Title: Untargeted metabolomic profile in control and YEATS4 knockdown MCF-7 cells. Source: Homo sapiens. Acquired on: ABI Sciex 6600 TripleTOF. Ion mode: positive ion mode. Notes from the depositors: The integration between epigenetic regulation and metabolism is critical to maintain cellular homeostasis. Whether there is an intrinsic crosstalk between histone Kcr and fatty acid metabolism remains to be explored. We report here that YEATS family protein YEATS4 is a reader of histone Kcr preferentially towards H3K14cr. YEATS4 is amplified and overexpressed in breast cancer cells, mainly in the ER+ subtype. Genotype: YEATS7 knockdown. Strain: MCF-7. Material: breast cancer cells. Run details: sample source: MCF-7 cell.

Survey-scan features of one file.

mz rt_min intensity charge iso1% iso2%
272.196 3.60 1.1e4 1 17 -
266.099 3.60 6.4e3 1 14 -
284.109 3.60 3.5e3 - - -
235.102 3.60 3.4e3 - - -
247.102 3.60 3.3e3 1 18 -
217.090 3.60 3.2e3 - - -
187.033 3.60 3.2e3 - - -
385.289 3.60 2.2e3 1 30 -
148.065 3.60 2.1e3 - - -
166.091 3.60 1.5e3 - - -
645.328 3.60 1.3e3 1 39 -
241.008 3.61 7.9e3 - - -
347.010 3.61 7.4e3 - - -
189.013 3.61 3.8e3 - - -
191.055 3.61 3.5e3 - - -
144.070 3.61 3.0e3 - - -
288.201 3.61 1.6e3 1 16 -
263.148 3.62 5.6e3 1 16 -
361.288 3.62 4.1e3 1 25 -
496.286 3.62 2.5e3 - - -
621.327 3.62 2.3e3 1 42 -
465.364 3.62 2.0e3 1 25 -
288.204 3.62 1.4e3 1 18 -
526.334 3.64 2.7e3 1 29 -
414.348 3.64 1.6e3 1 29 -
339.302 3.65 9.4e3 1 28 -
229.105 3.65 2.5e3 - - -
637.290 3.65 1.7e3 - - -
301.021 3.65 1.6e3 - - -
253.127 3.66 5.4e3 1 19 -
599.342 3.66 5.0e3 1 40 -
393.300 3.66 2.4e3 1 31 -
274.284 3.66 1.7e3 - - -
581.330 3.66 1.7e3 1 31 -
376.274 3.66 1.5e3 - - -
528.356 3.66 1.3e3 1 40 -
307.056 3.67 1.3e4 1 13 -
119.076 3.67 1.0e4 - - -
437.053 3.67 7.6e3 1 26 69
117.060 3.67 5.4e3 - - -
141.014 3.67 3.4e3 - - -
91.057 3.67 2.8e3 - - -
459.031 3.67 2.6e3 1 25 55
456.023 3.67 1.9e3 1 41 45
183.027 3.67 1.8e3 - - -
175.125 3.67 1.7e3 - - -
305.110 3.67 1.3e3 - - -
304.224 3.68 1.3e4 1 14 -
298.027 3.68 8.2e3 1 13 35
238.002 3.68 7.4e3 1 10 26
279.031 3.68 5.5e3 - - -
158.122 3.68 5.1e3 - - -
223.116 3.68 4.9e3 - - -
351.198 3.68 4.4e3 1 23 -
328.039 3.68 3.8e3 - - -
206.087 3.68 3.7e3 - - -
245.067 3.68 3.5e3 - - -
350.021 3.68 2.5e3 - - -
285.062 3.68 2.5e3 - - -
281.028 3.68 2.4e3 - - -
426.011 3.68 2.0e3 1 25 34
159.037 3.68 1.9e3 - - -
320.009 3.68 1.9e3 - - -
160.081 3.68 1.8e3 - - -
143.011 3.68 1.4e3 - - -
225.077 3.69 1.1e4 1 16 -
233.158 3.69 1.7e3 - - -
316.998 3.70 6.6e3 - - -
217.114 3.70 2.6e3 - - -
498.302 3.70 1.5e3 - - -
273.060 3.71 7.4e3 1 22 -
245.431 3.71 4.6e3 - - -
313.286 3.71 2.8e3 - - -
209.086 3.71 1.9e3 - - -
344.152 3.71 1.9e3 - - -
85.030 3.71 1.7e3 - - -
274.985 3.71 1.5e3 - - -
124.091 3.73 1.0e4 - - -
257.085 3.73 1.0e4 1 11 -
429.016 3.73 2.1e3 1 28 -
311.270 3.74 1.0e4 1 21 -
571.310 3.74 4.4e3 1 35 -
230.129 3.74 3.8e3 1 20 -
208.177 3.74 2.0e3 - - -
609.260 3.74 1.8e3 - - -
621.332 3.74 1.7e3 1 45 -
553.300 3.74 1.7e3 - - -
535.019 3.74 1.6e3 1 30 -
583.347 3.75 1.3e4 1 35 9
150.082 3.75 1.2e4 1 13 -
601.358 3.75 8.7e3 - - -
639.307 3.75 2.4e3 - - -
341.318 3.75 2.1e3 - - -
303.153 3.75 1.9e3 - - -
623.344 3.75 1.6e3 - - -
396.193 3.76 5.1e3 - - -
302.158 3.76 4.8e3 - - -
342.073 3.76 3.0e3 - - -
378.180 3.76 2.5e3 - - -
95.027 3.76 1.5e3 - - -
274.175 3.76 1.5e3 - - -
581.334 3.77 7.3e3 1 31 -
599.344 3.77 5.0e3 - - -
229.163 3.77 3.8e3 - - -
158.123 3.77 3.5e3 1 10 -
176.044 3.77 2.8e3 - - -
637.293 3.77 1.4e3 1 30 -
210.996 3.79 4.5e3 - - -
253.128 3.81 1.4e3 - - -
555.317 3.82 8.7e3 1 26 6
573.326 3.82 5.3e3 1 34 7
455.330 3.82 1.6e3 1 28 -
286.986 3.83 9.8e3 - - -
98.074 3.83 2.4e3 - - -
399.004 3.83 2.1e3 - - -
474.994 3.83 1.6e3 - - -
553.299 3.84 2.5e3 1 23 -
126.069 3.84 1.9e3 - - -
326.158 3.84 1.9e3 - - -
571.310 3.84 1.6e3 - - -
102.971 3.84 1.5e3 - - -
152.075 3.85 2.8e3 - - -
197.135 3.85 2.7e3 - - -
244.974 3.85 1.9e3 - - -
444.981 3.85 1.9e3 - - -
72.083 3.87 1.3e3 - - -
104.110 3.88 8.5e3 1 7 -
124.028 3.88 6.9e3 - - -
338.981 3.88 2.9e3 - - -
368.993 3.88 2.2e3 1 13 -
304.199 3.88 1.9e3 - - -
414.970 3.88 1.8e3 - - -
159.002 3.89 3.5e3 - - -
316.057 3.90 1.8e3 - - -
253.128 3.90 1.5e3 - - -
391.109 3.92 1.0e4 - - -
564.178 3.92 3.4e3 - - -
759.228 3.92 3.0e3 - - -
210.058 3.92 2.6e3 - - -
553.186 3.92 2.3e3 - - -
337.182 3.92 1.9e3 - - -
216.113 3.92 1.9e3 - - -
250.085 3.92 1.9e3 - - -
403.087 3.92 1.6e3 - - -
578.180 3.92 1.4e3 - - -
91.056 3.93 1.3e4 1 7 -
534.211 3.93 1.3e4 1 34 -
227.088 3.93 1.1e4 - - -
93.072 3.93 9.5e3 - - -
119.076 3.93 9.3e3 - - -
245.068 3.93 9.1e3 - - -
102.049 3.93 9.1e3 - - -
248.087 3.93 9.0e3 - - -
518.234 3.93 7.9e3 1 43 -
191.092 3.93 7.8e3 - - -
119.723 3.93 6.5e3 - - -
286.584 3.93 6.5e3 - - -
291.081 3.93 5.9e3 1 16 -
353.148 3.93 5.5e3 1 30 40
387.098 3.93 5.4e3 - - -
175.124 3.93 4.6e3 - - -
306.091 3.93 4.2e3 - - -
148.080 3.93 3.9e3 - - -
105.073 3.93 3.7e3 - - -
737.246 3.93 3.5e3 1 58 -
776.258 3.93 3.4e3 1 61 -
373.119 3.93 3.1e3 - - -
583.680 3.93 3.1e3 - - -
721.270 3.93 3.1e3 1 49 -
595.207 3.93 3.1e3 - - -
413.170 3.93 2.7e3 - - -
165.590 3.93 2.7e3 - - -
837.257 3.93 2.6e3 1 59 -
603.186 3.93 2.6e3 1 50 -
490.148 3.93 2.6e3 - - -
798.244 3.93 2.5e3 - - -
110.074 3.93 2.3e3 - - -
220.116 3.93 2.3e3 - - -
389.101 3.93 2.2e3 - - -
509.654 3.93 2.0e3 - - -
501.668 3.93 2.0e3 - - -
262.085 3.93 1.9e3 - - -
260.063 3.93 1.8e3 - - -
821.276 3.93 1.7e3 - - -
375.132 3.93 1.6e3 - - -
270.068 3.93 1.6e3 - - -
349.085 3.93 1.5e3 - - -
979.305 3.93 1.4e3 - - -
940.279 3.93 1.4e3 1 79 -
761.284 3.93 1.3e3 - - -
278.596 3.93 1.3e3 - - -
447.151 3.94 1.3e4 1 32 -
170.065 3.94 1.0e4 - - -
650.188 3.94 8.1e3 - - -
117.060 3.94 7.7e3 - - -
130.069 3.94 6.6e3 - - -
115.057 3.94 5.2e3 - - -
430.121 3.94 4.9e3 1 36 -
143.076 3.94 4.3e3 - - -
689.201 3.94 4.1e3 - - -
